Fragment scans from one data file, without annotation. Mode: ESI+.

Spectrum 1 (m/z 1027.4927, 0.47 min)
strong (>30%): 415.254 459.284 558.754 610.820

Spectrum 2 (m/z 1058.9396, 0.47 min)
strong (>30%): 514.897 520.824 619.078 841.461 965.008 1053.173

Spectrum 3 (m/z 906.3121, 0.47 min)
strong (>30%): 415.254 485.304 537.126 608.048 655.109 828.524 896.087

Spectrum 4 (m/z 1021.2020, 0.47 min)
strong (>30%): 414.275 415.257 441.275 525.701 678.420 1004.627

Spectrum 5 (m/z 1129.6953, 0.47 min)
strong (>30%): 441.272 458.295 529.326 547.333 573.353 590.375 591.362 608.396 634.400 749.455 793.478 811.505 899.558 942.586 943.575 1031.627 1048.663 1074.662 1092.676
medium (5-30%): 502.323 652.417 854.532

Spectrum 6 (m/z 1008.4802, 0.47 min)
strong (>30%): 415.255 441.270 458.296 485.297 490.721 502.322 529.318 547.336 573.350 598.513 768.947 811.627 828.511 855.538 942.589

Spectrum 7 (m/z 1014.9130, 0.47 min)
strong (>30%): 441.268 458.296 459.283 523.499 546.347 590.392 635.392 678.429 723.455 766.488 916.576 962.384 986.607
medium (5-30%): 415.262

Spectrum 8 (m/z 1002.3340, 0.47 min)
strong (>30%): 441.272 485.297 495.577 502.320 547.330 573.348 590.379 591.364 608.394 635.403 691.206 810.514 854.543 899.566 943.578 986.613 999.900
medium (5-30%): 503.305 529.322 587.381

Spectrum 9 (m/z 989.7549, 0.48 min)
strong (>30%): 415.255 441.271 459.282 485.297 960.594
medium (5-30%): 414.272 503.311 529.325 546.349 547.341 573.347 619.402 635.390 678.428 679.423 722.458 766.482 854.545 855.530 898.555 916.564 942.582 943.587 986.610

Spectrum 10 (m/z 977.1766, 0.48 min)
strong (>30%): 414.272 415.254 439.252 441.270 458.299 459.286 476.776 485.297 487.308 493.325 529.323 554.287 562.346 705.419 767.474 769.468 828.521 854.545 856.051 898.560 916.566 942.585 943.591 960.600

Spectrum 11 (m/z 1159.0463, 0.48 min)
strong (>30%): 415.257 439.257 441.271 485.294 550.821 565.782 608.392 767.484 793.493 854.531 873.531 1030.633 1136.706

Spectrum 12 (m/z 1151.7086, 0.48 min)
strong (>30%): 441.269 485.299 529.325 546.349 590.376 634.395 652.414 682.305 810.508 1099.506 1118.684

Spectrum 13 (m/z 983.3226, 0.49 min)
strong (>30%): 415.258 441.271 459.284 502.324 529.328 547.336 573.350 635.394 854.530 942.587
medium (5-30%): 414.268 678.427 766.486 810.516 811.495 872.544 874.562 916.569 925.575 960.599

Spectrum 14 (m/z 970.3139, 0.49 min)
strong (>30%): 415.257 441.270 458.297 459.281 529.328 573.354 635.382 651.402 753.656 766.485 943.576
medium (5-30%): 485.293 503.305 504.313 552.407 659.391 661.402 678.425

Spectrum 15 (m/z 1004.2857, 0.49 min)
strong (>30%): 415.257 441.268 459.284 485.299 502.324 529.326 546.346 573.348 634.396 679.419 723.447 784.487 811.498 854.533 855.528 898.555
medium (5-30%): 547.347

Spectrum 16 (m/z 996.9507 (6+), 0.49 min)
strong (>30%): 414.270 415.254 430.941 441.270 442.269 458.288 459.283 502.325 503.309 529.322 591.369 617.369 634.403 705.429 811.501 854.534 855.526 916.565 929.574 986.627 1030.633 1075.676 1119.690 1181.743 1224.759 1268.786 1295.791 1312.776 1313.812 1383.819 1546.502 2001.010 3587.832 3641.412 4670.211 4685.402

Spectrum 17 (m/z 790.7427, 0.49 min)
strong (>30%): 415.256 441.271 459.282 590.370 591.364 724.435 767.468
medium (5-30%): 434.997 476.307 496.808 502.317 503.309 520.331 543.180 547.333 652.403 740.469

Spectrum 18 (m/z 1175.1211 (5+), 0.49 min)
strong (>30%): 459.292 485.301 529.324 571.844 591.371 617.376 2209.423 2714.402 3776.461 4516.541

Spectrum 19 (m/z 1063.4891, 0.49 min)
strong (>30%): 414.271 415.256 441.272 459.286 485.298 547.340 590.375 591.371 634.401 652.417 679.419 705.433 793.484 854.525 898.568 900.543 949.682 960.594 986.611 987.605 1004.641 1030.634 1031.635
medium (5-30%): 423.254 513.056 617.373 635.389 916.578 943.570

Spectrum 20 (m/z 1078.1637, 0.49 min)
strong (>30%): 441.272 458.296 459.283 485.299 502.327 529.327 573.352 617.372 634.406 707.433 740.772 788.745 810.506 811.499 855.541 898.561 942.589 943.572 986.611 987.613 1004.631 1030.643 1048.646 1074.671
medium (5-30%): 503.310

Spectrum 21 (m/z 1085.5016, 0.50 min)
strong (>30%): 441.271 485.299 547.338 617.376 679.417 722.458 766.475 1072.642
medium (5-30%): 415.258 439.255 442.274 461.189 484.120 529.327 608.381 612.390 635.404 678.435 810.520 854.541 942.580 1030.660

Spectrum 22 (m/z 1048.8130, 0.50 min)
strong (>30%): 414.272 415.258 441.273 485.297 503.310 529.326 591.364 722.457 754.668 837.505 855.537 899.561 916.568 943.580 986.615 1030.623 1031.638
medium (5-30%): 459.284 573.352 634.398 678.432 740.457 766.483 767.470 872.532 918.560

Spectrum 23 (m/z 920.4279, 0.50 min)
strong (>30%): 407.863 415.256 441.274 443.283 459.286 486.305 502.322 519.390 544.334 591.366 634.403 635.386 649.973 686.362 723.456 786.258 828.521 854.534

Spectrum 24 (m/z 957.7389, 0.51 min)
strong (>30%): 415.255 427.774 441.273 459.287 529.323 547.334 548.344 606.375 678.427 694.419 751.476

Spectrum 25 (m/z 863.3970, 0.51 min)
strong (>30%): 404.722 415.259 441.270 503.312 546.345 811.483 828.513 829.526 855.535

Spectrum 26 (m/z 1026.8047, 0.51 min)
strong (>30%): 414.268 441.271 458.296 459.281 485.296 502.322 529.325 546.351 617.377 634.402 784.488 855.529 898.566 899.545
medium (5-30%): 448.460 486.297 521.410 606.758 679.429 766.480 767.475 854.529

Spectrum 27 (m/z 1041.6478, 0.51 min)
strong (>30%): 415.257 441.271 459.290 473.636 485.296 490.432 502.320 546.348 590.375 810.505 900.556 916.569 960.604 1004.627

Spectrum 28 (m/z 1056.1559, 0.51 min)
strong (>30%): 414.269 415.253 433.249 441.271 459.285 476.305 485.297 514.739 527.307 529.324 542.725 547.332 581.112 617.381 766.492 793.492 847.537 854.557 986.612 1031.638 1048.655

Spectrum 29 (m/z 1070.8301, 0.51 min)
strong (>30%): 441.271 485.296 529.327 679.421 854.558 942.593 943.588 1030.630 1048.654
medium (5-30%): 415.259 502.327 573.344 581.872 678.437 749.463 810.509 960.613 987.616 1049.647

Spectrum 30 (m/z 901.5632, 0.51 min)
strong (>30%): 415.253 441.272 459.284 503.309 529.328 547.335 635.391 678.431 696.439 828.521 872.543 899.552
medium (5-30%): 406.249 458.298 474.289 485.298 573.351 590.376 634.397 697.434 722.443 767.476 810.508

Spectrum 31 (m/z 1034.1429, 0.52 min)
strong (>30%): 426.994 441.272 459.282 485.300 503.313 529.325 573.348 678.424 810.501 811.504 916.579 960.604 974.117 1004.635 1031.640
medium (5-30%): 502.322 635.389 679.427 680.422

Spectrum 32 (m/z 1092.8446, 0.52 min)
strong (>30%): 401.994 441.271 485.296 573.353 670.372 766.476 898.568 954.369 986.602 1004.624 1030.650 1055.494

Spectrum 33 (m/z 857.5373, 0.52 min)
strong (>30%): 410.013 414.266 415.256 432.280 441.270 459.284 503.311 531.337 547.336 567.049 606.870 767.475 784.488 811.501 816.447 828.523 855.525

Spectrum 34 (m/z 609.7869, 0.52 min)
strong (>30%): 415.254 441.266 459.285 503.311 548.427 562.369 591.362

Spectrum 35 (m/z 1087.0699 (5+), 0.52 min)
strong (>30%): 392.754 472.169 478.825 485.303 597.139 2011.118 3256.564 4241.236

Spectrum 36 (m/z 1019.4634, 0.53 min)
strong (>30%): 441.272 502.323 503.310 529.326 543.122 547.333 796.511 854.522 943.586 960.617 987.617 1004.612 1005.619

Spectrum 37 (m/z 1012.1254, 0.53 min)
strong (>30%): 405.010 414.269 441.274 459.285 503.312 547.335 573.348 626.894 691.958 692.079 809.004 899.557 986.611 987.620

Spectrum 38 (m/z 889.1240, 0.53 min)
strong (>30%): 415.259 441.272 444.234 497.281 591.366 634.401

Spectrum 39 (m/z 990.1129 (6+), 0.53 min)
strong (>30%): 415.255 427.766 441.270 458.294 459.287 485.295 486.305 488.310 503.305 573.348 767.467 878.178 899.554 943.588 1004.621 1030.653 1119.655 1163.737 1172.714 1361.851 1710.094 4044.482 5076.106 5212.350

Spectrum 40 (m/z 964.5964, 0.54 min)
strong (>30%): 415.256 416.529 463.217 592.387 605.683 612.827 716.381 808.096 933.045 949.523

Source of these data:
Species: Homo sapiens
Mass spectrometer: Thermo Q Exactive Orbitrap
Extract: butanol-methanol (1:1)
Material: LNCaP AI cells
Strain: LNCaP AI
Method: positive polarity, reversed-phase C18
Sample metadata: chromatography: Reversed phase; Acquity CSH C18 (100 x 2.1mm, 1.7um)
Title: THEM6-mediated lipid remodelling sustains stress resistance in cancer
